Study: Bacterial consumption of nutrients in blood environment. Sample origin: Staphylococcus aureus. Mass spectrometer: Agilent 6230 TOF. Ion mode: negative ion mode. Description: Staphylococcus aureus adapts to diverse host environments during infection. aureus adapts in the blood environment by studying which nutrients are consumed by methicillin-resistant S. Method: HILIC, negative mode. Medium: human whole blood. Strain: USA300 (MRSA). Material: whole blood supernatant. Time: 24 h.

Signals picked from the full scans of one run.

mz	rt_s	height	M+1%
573.318	620	8.0e4	41
144.976	622	2.4e5	-
813.469	627	3.5e4	56
218.936	637	3.5e4	-
264.933	651	1.3e5	-
347.096	659	1.8e5	17
279.108	662	5.8e4	-
274.176	664	2.2e5	16
291.166	664	7.9e4	14
342.164	665	7.8e5	16
264.147	665	8.6e4	15
216.933	673	4.9e4	9
218.939	674	3.7e4	-
718.303	677	1.1e5	39
728.332	677	4.0e4	39
154.061	683	1.1e5	-
222.048	683	7.7e4	-
290.036	683	5.8e4	14
330.077	684	1.0e5	13
126.986	684	8.0e4	-
180.972	689	6.5e5	4
86.986	692	3.5e4	-
102.956	693	7.5e4	-
316.946	697	4.8e4	-
248.959	699	9.4e5	5
281.072	699	2.5e5	12
213.084	699	7.5e4	13
307.150	699	3.5e4	19
119.035	700	4.3e5	8
254.960	700	1.5e5	-
212.964	700	1.2e5	-
204.966	700	8.1e4	-
186.972	700	7.3e4	14
202.967	700	6.0e4	-
230.074	700	5.3e4	12
270.955	701	1.0e5	15
233.028	702	6.6e5	10
215.020	702	4.9e4	19
342.163	703	1.3e5	17
311.167	703	3.4e4	25
210.968	704	4.5e5	8
142.981	704	4.0e5	7
208.972	704	7.5e4	10
134.865	704	5.8e4	-
61.989	705	4.7e5	-
129.975	705	1.8e5	-
146.968	705	9.1e4	-
132.867	705	4.8e4	-
132.952	705	3.6e4	-
197.962	706	3.3e5	4
158.979	706	1.4e5	-
159.977	706	3.7e4	-
170.943	707	6.6e4	-
160.841	708	5.6e4	-
162.838	708	5.3e4	-
170.868	710	6.0e4	11
372.900	715	4.4e4	-
982.989	726	1.2e5	-
180.861	727	2.0e5	8
178.863	727	1.7e5	-
136.870	727	7.8e4	7
134.872	727	7.3e4	-
184.856	727	5.2e4	-
170.832	728	4.4e5	6
168.835	728	2.8e5	-
174.827	728	1.7e5	5
288.935	730	6.5e4	24
304.913	737	1.1e5	-
434.871	740	3.9e4	15
232.950	741	5.7e4	9
174.955	754	3.7e5	-
206.967	754	4.9e4	-
178.973	754	4.2e4	-
154.973	759	2.9e5	-
214.960	761	1.9e5	8
152.977	761	5.7e4	-
256.947	761	5.6e4	10
128.972	761	4.8e4	-
240.955	761	4.2e4	-
230.955	764	2.0e5	9
264.942	765	1.5e5	-
188.960	765	8.1e4	-
266.939	765	6.1e4	-
282.936	765	6.0e4	11
290.941	769	5.0e4	16
280.937	771	6.5e4	-
162.838	771	3.7e4	-
160.841	772	4.1e4	-
238.943	776	4.3e4	-
222.951	777	4.3e4	-
298.935	778	5.2e4	-
274.947	778	4.9e4	15
321.205	778	3.7e4	-
155.007	786	5.8e4	-
208.963	816	2.0e5	-
192.938	836	4.6e4	-
192.939	874	4.8e4	-
96.961	959	1.5e5	-
